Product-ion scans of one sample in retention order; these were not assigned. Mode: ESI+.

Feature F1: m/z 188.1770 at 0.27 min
72.0831 13
100.0774 21
112.1136 4
132.1035 100

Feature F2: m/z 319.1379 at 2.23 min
159.1141 10
261.1317 31
262.1344 4
303.1389 4
317.2055 6
319.1361 100

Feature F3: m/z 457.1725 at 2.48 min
129.1035 12
261.1281 7
281.0702 4
305.1590 10
306.1615 7
307.0825 10
325.0910 15
349.1849 65
350.1920 9
351.1066 8
369.1238 13
413.1535 8
457.1707 100

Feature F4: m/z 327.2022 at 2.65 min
86.0977 11
89.0611 48
91.0559 10
117.0704 5
119.0508 16
120.0836 13
133.0861 20
136.0765 100
137.0795 5
177.1123 5
185.1653 4
229.1533 5

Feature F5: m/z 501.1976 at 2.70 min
136.0775 7
199.0990 5
261.1313 5
305.1610 9
307.0825 14
325.0985 8
349.1828 7
351.1085 5
369.1216 10
393.2087 41
395.1363 7
413.1443 9
457.1718 8
501.1974 100

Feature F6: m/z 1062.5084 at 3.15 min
279.1340 14
487.1832 9
569.2155 8
586.2478 19
657.3193 11
668.2779 24
685.3146 56
686.3123 15
756.3929 9
767.3629 17
784.3837 100
785.3863 31
786.3900 11
1062.5095 21

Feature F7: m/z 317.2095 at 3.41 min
161.0645 59
174.0736 47
189.0468 64
207.0531 36
233.0692 48
249.1120 37
251.0765 33
271.1288 31
277.1043 71
293.1417 75
315.1572 100
317.2138 69

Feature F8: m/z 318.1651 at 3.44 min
89.0610 71
181.0358 54
190.0455 64
233.0689 55
315.6569 100

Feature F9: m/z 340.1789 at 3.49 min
89.0619 79
133.0882 41
134.0933 24
139.0894 15
164.0717 24
177.1118 24
189.0444 15
190.0475 18
233.0767 15
234.0746 20
277.0983 17
337.6689 36
340.1783 100

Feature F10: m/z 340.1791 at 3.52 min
86.0995 26
89.0605 94
111.0434 28
133.0871 65
145.0175 38
159.0913 26
167.0960 30
170.1008 38
177.1097 26
233.0701 33
251.0859 28
337.6731 28
338.6732 26
340.1772 100

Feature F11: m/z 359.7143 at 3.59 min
73.0305 14
87.0458 14
89.0610 92
102.0694 15
122.0663 12
133.0875 100
177.1143 32
189.0441 13
218.1019 12
221.1381 19
233.0701 19
251.0802 16
277.1003 27
337.6707 11

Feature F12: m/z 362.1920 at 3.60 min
84.0837 9
89.0605 76
110.0708 12
131.0708 7
133.0861 44
177.1132 25
221.1392 8
233.0709 9
259.0958 7
277.0955 8
303.1374 8
359.1901 10
359.6877 9
362.1926 100

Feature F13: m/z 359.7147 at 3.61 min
86.0892 26
89.0611 62
107.0534 27
133.0882 73
177.1131 100
259.0838 38
277.1010 38

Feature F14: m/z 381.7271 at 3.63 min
73.0301 8
80.0559 8
87.0465 10
89.0615 100
90.0653 7
133.0872 95
144.0768 23
145.0172 8
177.1140 48
189.0435 9
217.1053 8
233.0722 8
277.0983 9
359.1816 10

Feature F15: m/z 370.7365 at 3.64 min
71.0480 3
73.0300 12
87.0455 12
89.0612 100
90.0650 8
102.0695 22
124.0816 15
131.0759 3
133.0866 98
134.0903 9
177.1124 41
195.1229 6
261.1352 4
287.1524 4

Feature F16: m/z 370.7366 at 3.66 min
73.0311 13
80.0557 14
87.0459 16
89.0613 100
124.0856 16
131.0705 9
133.0856 69
140.0201 9
166.0197 8
177.1154 16
181.0441 9
186.0344 11
213.1159 37
214.1153 10

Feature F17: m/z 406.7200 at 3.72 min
89.0610 24
90.0648 2
133.0869 33
134.0912 3
144.0789 3
177.1142 18
178.1168 2
217.1058 2
221.1382 4
392.1963 2
403.7090 3
404.2123 4
405.2078 3
406.7188 100

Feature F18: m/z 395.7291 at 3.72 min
73.0289 9
80.0552 6
87.0456 11
89.0611 100
90.0642 8
133.0877 57
134.0922 5
144.0787 9
146.0965 4
175.0948 4
177.1126 29
178.1148 6
199.0861 4
305.1566 4

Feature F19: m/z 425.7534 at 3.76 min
73.0302 5
80.0558 5
87.0457 10
89.0611 87
102.0687 9
124.0824 11
133.0867 100
134.0900 7
144.0785 19
177.1130 53
221.1394 12
233.0707 6
277.0965 6
403.2108 5

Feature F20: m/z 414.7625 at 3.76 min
73.0302 12
80.0550 13
87.0461 5
89.0612 100
90.0655 6
102.0682 13
124.0815 12
133.0870 98
134.0900 4
144.0792 5
146.0940 6
177.1131 36
221.1384 4
391.1976 4

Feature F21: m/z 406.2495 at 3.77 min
73.0301 32
80.0566 16
87.0464 14
89.0611 100
102.0694 21
111.0741 7
120.0801 6
124.0818 11
131.0707 4
133.0870 75
134.0900 7
146.0943 4
177.1130 16
293.1391 4

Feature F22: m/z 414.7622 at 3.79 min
73.0303 10
80.0565 14
87.0462 10
89.0608 100
102.0695 13
124.0807 21
131.0728 10
133.0875 95
134.0897 11
144.0765 6
155.1003 7
166.0890 7
177.1134 38
217.1088 7

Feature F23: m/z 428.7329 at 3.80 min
73.0296 17
80.0565 11
86.0962 7
89.0613 96
102.0678 23
120.0842 5
124.0814 15
131.0706 7
133.0870 100
134.0897 11
144.0764 7
177.1128 30
221.1396 6
428.7325 72

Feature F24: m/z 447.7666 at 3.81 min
87.0455 7
89.0612 73
90.0639 5
102.0684 9
124.0814 9
133.0870 100
134.0906 8
144.0781 22
146.0933 5
166.0914 12
177.1133 48
221.1390 13
277.0985 5
425.2259 5

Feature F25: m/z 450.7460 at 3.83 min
89.0609 23
133.0875 24
134.0908 3
144.0782 8
166.0912 3
177.1131 14
221.1389 4
287.1492 2
331.1727 2
375.1986 2
437.2375 1
447.7373 5
448.2381 2
450.7453 100

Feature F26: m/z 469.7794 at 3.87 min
80.0562 6
87.0473 10
89.0612 96
102.0689 9
124.0812 8
133.0868 100
134.0898 9
144.0780 27
166.0916 15
177.1132 61
178.1168 8
188.1024 6
221.1395 17
344.1731 5

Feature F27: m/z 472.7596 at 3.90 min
73.0299 11
80.0558 15
87.0465 9
89.0610 72
102.0691 21
124.0817 17
133.0871 79
134.0902 7
146.0939 7
155.1001 5
177.1135 28
345.1823 14
470.2586 13
472.7584 100

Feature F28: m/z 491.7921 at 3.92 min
80.0552 5
87.0453 7
89.0613 74
102.0686 9
124.0815 9
131.0708 5
133.0869 100
134.0903 7
144.0784 28
155.0995 5
166.0905 10
177.1132 50
178.1158 5
221.1390 12

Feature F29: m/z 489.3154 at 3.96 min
73.0306 15
80.0556 15
87.0450 8
89.0612 74
102.0701 20
120.0806 7
124.0805 21
133.0864 100
144.0787 23
155.0995 10
166.0905 8
175.0974 7
177.1130 39
221.1404 11

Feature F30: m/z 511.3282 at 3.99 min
73.0309 5
87.0465 7
89.0610 68
102.0685 17
122.0650 4
124.0827 8
131.0717 5
133.0869 100
134.0899 5
144.0784 26
155.1003 7
166.0912 16
177.1138 52
221.1388 13

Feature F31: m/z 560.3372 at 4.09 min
73.0297 12
80.0562 14
87.0464 7
89.0612 76
102.0686 30
111.0746 8
124.0810 18
133.0867 100
134.0920 7
144.0785 7
155.1002 11
166.0927 7
177.1131 48
221.1411 9

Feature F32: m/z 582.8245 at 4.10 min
89.0611 10
131.0727 1
133.0873 18
144.0780 10
166.0913 8
177.1135 10
178.1170 1
188.1044 3
221.1390 3
287.1472 1
331.1681 1
579.8195 2
580.3182 1
582.8245 100

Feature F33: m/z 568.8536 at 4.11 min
80.0548 6
87.0437 6
89.0613 80
90.0652 4
102.0690 22
124.0820 13
129.1051 5
133.0875 100
144.0770 18
155.0996 11
166.0882 7
177.1140 40
178.1176 4
221.1407 12

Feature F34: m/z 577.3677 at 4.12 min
80.0567 8
87.0465 7
89.0612 71
102.0688 23
124.0820 19
131.0723 8
133.0866 100
134.0902 5
144.0780 35
155.0987 8
166.0892 13
177.1130 64
221.1390 21
265.1651 6

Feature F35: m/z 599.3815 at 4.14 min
89.0615 11
133.0871 20
144.0780 5
166.0898 7
177.1133 9
221.1399 3
345.1815 27
346.1853 32
347.1873 6
470.2665 28
471.2697 95
472.2728 19
596.3530 100
597.3553 34

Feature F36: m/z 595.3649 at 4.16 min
166.0920 5
343.1758 8
344.1828 20
345.1910 62
346.1943 14
468.2627 3
469.2686 3
470.2782 100
471.2817 31
472.2841 5
593.3487 6
595.3647 71

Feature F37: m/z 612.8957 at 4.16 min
89.0633 49
124.0853 13
133.0906 100
177.1180 49
190.0907 24
202.0905 56
315.1772 32
327.1767 27
345.1904 15
367.1728 26
470.2774 16
492.2615 88
508.2248 15
595.3633 20

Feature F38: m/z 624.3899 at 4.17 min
89.0635 4
133.0905 7
177.1177 4
468.2638 3
478.0019 4
540.0213 11
558.0323 3
622.0458 100

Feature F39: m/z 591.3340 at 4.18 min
166.0918 4
343.1757 8
344.1829 14
345.1911 58
346.1942 6
470.2782 100
471.2816 15

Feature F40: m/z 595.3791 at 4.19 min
166.0958 5
344.1913 8
345.1992 66
346.2024 14
470.2892 100
471.2925 31
472.2951 4
595.3786 66

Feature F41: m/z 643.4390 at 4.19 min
87.0500 8
89.0656 61
102.0727 11
124.0881 8
131.0787 7
133.0935 100
144.0854 23
155.1081 13
166.0992 24
177.1220 54
188.1143 8
210.1268 8
221.1499 20
515.2557 8

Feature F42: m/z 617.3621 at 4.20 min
190.0947 19
202.0952 43
315.1850 26
327.1861 24
367.1827 16
393.9922 12
456.0111 14
476.0172 13
478.0141 19
492.2705 76
493.2762 24
540.0336 57
558.0452 20
617.3614 100

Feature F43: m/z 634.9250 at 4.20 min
89.0657 56
124.0882 21
133.0941 100
144.0856 12
155.1069 11
177.1225 44
199.1392 8
221.1495 11
345.1703 12
383.1477 17
401.1577 31
508.2372 41
514.2516 22
633.3284 26

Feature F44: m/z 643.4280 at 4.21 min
86.1023 6
87.0485 8
89.0640 62
102.0725 9
124.0872 9
133.0921 100
144.0829 24
155.1036 8
166.0966 19
175.1035 6
177.1194 48
188.1116 10
210.1244 8
221.1467 11

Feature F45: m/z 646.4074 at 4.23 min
87.0472 9
89.0645 58
90.0674 7
102.0721 24
124.0857 19
133.0909 100
144.0831 8
146.0994 10
155.1056 12
166.0954 13
177.1192 46
188.1078 11
221.1451 18
644.0273 19

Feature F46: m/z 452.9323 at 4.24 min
89.0622 100
102.0683 8
122.0668 12
124.0806 13
133.0874 87
134.0888 9
144.0794 36
166.0943 16
177.1153 66
188.1058 9
199.0979 10
221.1405 11
233.0738 10
393.2124 12

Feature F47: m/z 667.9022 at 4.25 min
80.0574 9
87.0467 10
89.0614 59
102.0708 8
124.0826 16
131.0697 9
133.0885 100
144.0789 28
155.1009 18
166.0935 20
168.1071 8
177.1152 64
188.1052 12
221.1412 21

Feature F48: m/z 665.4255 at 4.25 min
89.0628 50
102.0696 20
124.0843 9
129.1044 7
133.0880 100
144.0804 20
146.0955 8
155.1019 11
166.0927 26
177.1150 69
201.1244 8
221.1407 15
265.1668 10
622.0380 22

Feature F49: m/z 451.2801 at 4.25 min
89.0618 8
128.0731 18
133.0888 10
161.1351 4
430.3353 100
431.3393 54
432.3438 10

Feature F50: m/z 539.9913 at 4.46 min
84.0832 25
86.0977 31
120.0822 15
129.1033 100
171.1152 21
186.0890 15
201.1256 26
230.1519 70
329.2186 14
426.2360 15
444.2469 14
485.3025 14
499.3218 22
525.3032 14

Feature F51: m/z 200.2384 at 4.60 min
116.1443 24
200.2381 100

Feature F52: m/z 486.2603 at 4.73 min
180.1027 18
182.0834 19
286.1333 9
287.1381 13
301.1533 10
329.1506 11
345.1444 21
346.1517 38
359.1635 13
360.1623 8
361.1765 68
362.1798 18
426.2430 19
486.2597 100

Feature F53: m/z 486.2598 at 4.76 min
182.0821 23
273.1195 11
301.1543 12
329.1503 15
345.1472 24
346.1537 53
347.1513 9
359.1621 12
360.1662 8
361.1760 76
362.1801 22
413.2822 8
426.2372 17
486.2590 100

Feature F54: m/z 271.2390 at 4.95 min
90.0567 19
95.0915 7
96.0911 4
109.1041 9
149.1337 5
182.1926 13
195.1359 5
253.2310 5
271.2371 100

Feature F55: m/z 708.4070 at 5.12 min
129.1040 3
146.0608 4
198.1867 4
226.1837 6
285.1393 3
321.1561 4
438.2183 4
449.1874 3
466.2109 13
467.2109 8
607.3854 23
608.3871 8
705.4328 3
708.4077 100

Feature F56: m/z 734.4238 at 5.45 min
112.0904 2
128.9512 2
146.0603 2
157.1352 2
252.1997 2
259.1126 2
435.2457 2
438.2289 3
466.2046 5
467.2104 3
689.4009 2
731.4108 2
734.4240 100

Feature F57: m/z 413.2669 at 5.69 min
119.0864 4
411.2502 52
413.2652 100

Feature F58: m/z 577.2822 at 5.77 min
142.9398 20
311.1273 100
312.1288 14
313.1277 6
329.1382 3

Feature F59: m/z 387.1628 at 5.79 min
136.9227 100
138.9188 4
154.9335 69
172.9439 47
190.9552 22
192.8798 4
290.8457 4
305.1079 18
323.1197 29
324.1239 4
325.2529 6
341.1291 34
342.1309 6
359.1407 10

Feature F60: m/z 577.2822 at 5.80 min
142.9397 27
311.1272 100
312.1299 14
313.1249 7
329.1379 3

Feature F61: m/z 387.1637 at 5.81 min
136.9225 100
138.9187 6
154.9322 79
172.9440 62
190.9553 27
243.1615 6
261.1742 6
272.8386 5
290.8448 6
305.1085 24
323.1207 23
341.1302 38
342.1337 6
359.1437 10

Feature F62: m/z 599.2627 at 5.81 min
133.0890 5
142.9398 22
311.1271 100
312.1297 16
313.1237 11
329.1379 4
599.2628 6

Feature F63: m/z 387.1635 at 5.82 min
136.9224 100
138.9186 6
154.9328 63
172.9440 42
190.9549 31
192.8808 6
261.1746 5
305.1095 19
306.1113 4
323.1207 21
341.1311 27
342.1295 5
344.8816 4
359.1420 11

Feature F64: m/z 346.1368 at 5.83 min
136.9223 100
138.9184 4
154.9327 62
172.9437 33
174.9407 3
190.9547 21
192.8808 3
208.9646 5
243.1635 4
261.1762 4
305.1136 6
323.1216 7
341.1308 11

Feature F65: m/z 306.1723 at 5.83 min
136.9232 100
138.9185 6
154.9329 60
172.9450 32
174.9430 7
190.9537 9
261.1712 5

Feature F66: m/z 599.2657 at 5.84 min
142.9402 20
311.1269 100
312.1297 13
313.1243 12
329.1371 4
599.2629 5

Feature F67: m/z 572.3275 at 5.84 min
89.0608 4
120.9575 57
133.0877 5
138.9699 5
142.9400 31
177.1134 4
221.1389 3
259.2112 4
289.1453 74
290.1476 9
291.1423 3
311.1272 100
522.3080 18
522.8099 6

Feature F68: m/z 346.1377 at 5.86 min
136.9221 100
138.9211 6
154.9325 63
172.9440 45
190.9556 18
243.1592 3
305.1086 8
323.1228 12
341.1314 10

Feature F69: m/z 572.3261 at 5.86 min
120.9575 44
133.0850 5
136.9212 6
138.9703 5
142.9400 25
289.1464 89
290.1462 13
291.1415 4
311.1266 100
323.1205 5
341.1280 4
522.3069 39
522.8108 19
523.3029 9

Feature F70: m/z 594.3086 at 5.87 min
142.9395 15
274.8826 3
311.1275 100
312.1306 12
313.1261 6
544.3212 7
544.8220 4

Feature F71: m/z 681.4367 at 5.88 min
357.2783 5
358.2843 5
397.2700 3
415.2823 100
416.2868 28
417.2909 4
433.2917 16
434.2965 5

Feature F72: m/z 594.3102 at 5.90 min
142.9402 15
311.1269 100
312.1312 14
313.1263 5
329.1367 5
544.3218 15
544.8279 8

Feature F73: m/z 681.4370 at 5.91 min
293.2209 5
357.2817 3
415.2823 100
416.2857 27
417.2900 4
433.2928 11

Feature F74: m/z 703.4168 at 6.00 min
142.9389 6
311.1275 100
312.1312 15
313.1256 7
654.3867 11
654.8895 11
703.4218 3

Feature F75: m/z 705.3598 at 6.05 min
142.9416 2
311.1283 32
312.1315 4
563.3548 4
625.3910 21
626.3979 6
627.3987 2
654.3890 3
655.3860 2
685.3782 3
687.3482 7
688.3486 3
689.3588 3
705.3587 100

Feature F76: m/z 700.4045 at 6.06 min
89.0627 12
125.0010 32
165.0918 15
169.0277 30
213.0539 18
233.1912 30
277.2198 27
301.1044 19
311.1287 62
345.1290 12
571.2545 25
625.3889 32
683.3752 100
684.3808 46

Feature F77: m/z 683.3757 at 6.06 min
89.0600 10
125.0014 52
133.0864 10
147.0822 9
169.0271 27
233.1911 15
257.0792 9
277.2157 31
278.2192 10
301.1037 11
311.1276 16
415.2839 100
416.2838 21
683.3818 60

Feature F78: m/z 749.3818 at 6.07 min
125.0001 2
311.1248 3
367.1163 2
484.2394 1
607.3862 4
643.3262 2
669.4200 16
670.4213 5
671.4349 1
698.4149 1
729.4080 4
731.3782 5
732.3731 2
749.3841 100

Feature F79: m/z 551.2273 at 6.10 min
89.0607 5
121.0667 3
133.0863 4
147.0825 3
165.0914 6
177.1135 4
205.1597 6
209.1192 3
212.9807 3
249.1853 7
250.1892 2
431.2828 4
472.2717 2
551.2268 100

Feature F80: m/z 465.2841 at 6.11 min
120.9647 5
299.2609 17
397.3169 5
401.2050 3
419.2168 25
463.2143 7
463.2717 6
465.2817 100

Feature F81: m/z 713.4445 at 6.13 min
133.0884 1
311.1269 1
713.4442 100

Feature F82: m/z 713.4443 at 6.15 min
133.0872 1
713.4449 100

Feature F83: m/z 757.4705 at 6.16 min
133.0868 1
757.4706 100

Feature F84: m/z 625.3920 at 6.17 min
89.0616 4
133.0867 11
177.1130 6
393.9719 3
477.9890 5
540.0058 12
558.0167 5
569.3141 4
588.3486 3
613.3384 3
622.0286 100
623.0317 27
625.3927 69

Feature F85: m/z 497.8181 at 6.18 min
87.0456 18
89.0611 79
133.0872 100
147.0814 58
173.0972 17
177.1130 44
191.1073 23
305.1574 24
349.1854 35
393.2111 32
437.2363 46
451.2304 19
481.2625 44
495.2571 35

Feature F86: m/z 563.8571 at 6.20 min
89.0611 63
102.0691 14
133.0870 100
144.0782 25
147.0814 23
166.0918 18
177.1132 54
221.1392 15
349.1848 14
393.2114 21
437.2361 26
481.2629 33
525.2887 38
539.2835 17

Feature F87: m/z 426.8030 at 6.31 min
90.0563 39
223.1373 10
241.1481 15
259.1566 17
266.1798 47
284.1910 76
285.1936 11
302.2011 67
303.2050 11
310.1696 54
320.2129 11
328.1800 100
329.1838 18
346.1919 20

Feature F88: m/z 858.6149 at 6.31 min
316.1868 100
317.1901 17
757.4703 3
758.4735 9
759.4763 3

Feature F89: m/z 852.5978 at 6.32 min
133.0872 4
310.1696 5
311.1270 14
316.1868 63
328.1809 12
399.2176 5
537.3943 4
581.3839 54
582.3874 19
752.5149 16
753.5180 9
757.4707 100
758.4740 38
759.4765 7

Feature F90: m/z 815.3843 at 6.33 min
89.0610 1
133.0869 2
177.1122 1
233.1893 1
277.2169 3
542.3212 1
713.4445 5
714.4481 11
715.4496 9
716.4523 2
735.4902 1
815.3830 100

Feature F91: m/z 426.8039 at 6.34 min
90.0561 49
241.1479 18
259.1585 24
266.1803 53
284.1899 97
285.1929 17
302.2020 97
303.2027 18
310.1690 77
320.2111 19
328.1802 100
329.1843 24
346.1912 26
399.2157 13

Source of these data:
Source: Homo sapiens
Instrument: maXis
Preparation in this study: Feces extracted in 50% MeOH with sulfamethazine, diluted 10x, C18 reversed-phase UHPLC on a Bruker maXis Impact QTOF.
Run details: method: C18 RP-UHPLC, Bruker maXis Impact; clinical group: HIV infection with opioid and methamphetamine addiction; extract: 50% methanol; material: feces; treatment: with buffer
Study: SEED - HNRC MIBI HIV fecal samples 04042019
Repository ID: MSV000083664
